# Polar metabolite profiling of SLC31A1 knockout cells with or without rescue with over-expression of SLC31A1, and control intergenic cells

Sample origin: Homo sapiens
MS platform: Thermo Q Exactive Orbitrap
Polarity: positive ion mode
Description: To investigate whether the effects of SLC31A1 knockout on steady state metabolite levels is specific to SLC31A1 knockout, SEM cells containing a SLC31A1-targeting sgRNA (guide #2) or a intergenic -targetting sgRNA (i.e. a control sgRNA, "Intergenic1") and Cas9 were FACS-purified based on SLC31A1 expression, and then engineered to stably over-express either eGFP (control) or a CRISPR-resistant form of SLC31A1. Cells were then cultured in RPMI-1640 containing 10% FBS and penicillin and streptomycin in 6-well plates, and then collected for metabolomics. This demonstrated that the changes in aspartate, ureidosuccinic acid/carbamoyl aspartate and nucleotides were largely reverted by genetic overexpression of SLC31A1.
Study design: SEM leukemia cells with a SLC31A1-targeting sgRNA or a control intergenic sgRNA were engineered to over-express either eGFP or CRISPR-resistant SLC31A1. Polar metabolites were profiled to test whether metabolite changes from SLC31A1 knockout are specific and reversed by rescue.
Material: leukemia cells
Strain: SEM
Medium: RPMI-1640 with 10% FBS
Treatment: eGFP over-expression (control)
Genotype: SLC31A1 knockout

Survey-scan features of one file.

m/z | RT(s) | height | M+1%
466.329 | 111 | 7.7e5 | -
319.226 | 111 | 7.0e5 | -
449.348 | 111 | 6.8e5 | -
277.200 | 111 | 5.8e5 | -
103.086 | 112 | 2.7e6 | -
502.040 | 112 | 1.5e6 | -
730.574 | 112 | 1.3e6 | -
522.320 | 112 | 1.3e6 | -
374.203 | 112 | 1.1e6 | -
502.292 | 112 | 1.0e6 | -
666.434 | 112 | 1.0e6 | -
305.174 | 112 | 9.7e5 | -
101.060 | 112 | 8.8e5 | -
480.308 | 112 | 7.8e5 | -
308.149 | 112 | 7.6e5 | -
171.138 | 112 | 7.5e5 | -
510.391 | 112 | 6.8e5 | -
255.122 | 112 | 6.6e5 | -
106.013 | 114 | 2.6e6 | -
290.171 | 114 | 2.2e6 | -
162.076 | 114 | 2.0e6 | -
482.324 | 114 | 1.6e6 | -
243.183 | 114 | 1.5e6 | 44
305.138 | 114 | 1.4e6 | -
501.115 | 114 | 1.3e6 | -
257.124 | 114 | 1.2e6 | -
228.149 | 114 | 1.2e6 | -
214.118 | 114 | 9.6e5 | -
219.195 | 114 | 8.9e5 | -
306.125 | 114 | 8.4e5 | -
330.177 | 114 | 8.1e5 | -
303.143 | 114 | 8.0e5 | -
149.066 | 114 | 8.0e5 | -
508.376 | 114 | 7.9e5 | -
362.203 | 114 | 7.3e5 | -
334.258 | 114 | 6.6e5 | -
239.128 | 115 | 1.8e6 | -
246.144 | 115 | 1.6e6 | -
388.212 | 115 | 1.4e6 | -
301.163 | 115 | 1.2e6 | -
373.183 | 115 | 1.2e6 | -
496.303 | 115 | 9.7e5 | -
288.289 | 115 | 9.5e5 | -
424.026 | 115 | 7.2e5 | -
606.375 | 115 | 6.9e5 | -
480.345 | 115 | 6.7e5 | -
544.339 | 115 | 6.4e5 | -
464.283 | 115 | 5.6e5 | -
158.154 | 117 | 2.7e6 | -
256.190 | 117 | 2.2e6 | -
309.227 | 117 | 1.8e6 | -
192.138 | 117 | 1.7e6 | -
370.183 | 117 | 1.5e6 | -
298.151 | 117 | 1.1e6 | -
549.274 | 117 | 9.7e5 | -
487.099 | 117 | 9.6e5 | -
209.153 | 117 | 9.4e5 | -
284.222 | 117 | 8.3e5 | -
414.209 | 117 | 7.3e5 | -
397.157 | 117 | 6.7e5 | -
113.060 | 118 | 1.8e6 | -
378.987 | 118 | 1.6e6 | -
318.177 | 118 | 1.6e6 | -
111.092 | 118 | 1.5e6 | -
271.151 | 118 | 1.3e6 | -
217.107 | 118 | 1.1e6 | -
652.413 | 118 | 8.1e5 | -
316.161 | 118 | 7.3e5 | -
219.123 | 118 | 7.2e5 | -
207.159 | 118 | 7.0e5 | -
286.151 | 120 | 2.7e6 | -
307.161 | 120 | 2.3e6 | -
210.149 | 120 | 2.3e6 | -
277.150 | 120 | 2.1e6 | -
445.215 | 120 | 2.0e6 | -
564.359 | 120 | 1.8e6 | -
473.083 | 120 | 1.4e6 | -
288.217 | 120 | 1.4e6 | -
391.194 | 120 | 1.3e6 | -
477.241 | 120 | 1.1e6 | -
529.248 | 120 | 1.1e6 | -
497.221 | 120 | 9.3e5 | -
411.173 | 120 | 9.2e5 | -
173.092 | 120 | 9.0e5 | -
309.177 | 120 | 8.1e5 | -
604.354 | 120 | 6.4e5 | -
195.099 | 120 | 5.7e5 | -
283.115 | 122 | 2.7e6 | -
521.512 | 122 | 2.6e6 | -
352.132 | 122 | 2.5e6 | -
520.333 | 122 | 2.4e6 | -
313.125 | 122 | 2.4e6 | -
130.086 | 122 | 2.2e6 | -
129.066 | 122 | 2.2e6 | -
112.076 | 122 | 2.0e6 | -
188.103 | 122 | 1.9e6 | -
356.014 | 122 | 1.8e6 | -
393.209 | 122 | 1.8e6 | -
373.062 | 122 | 1.7e6 | -
305.145 | 122 | 1.4e6 | -
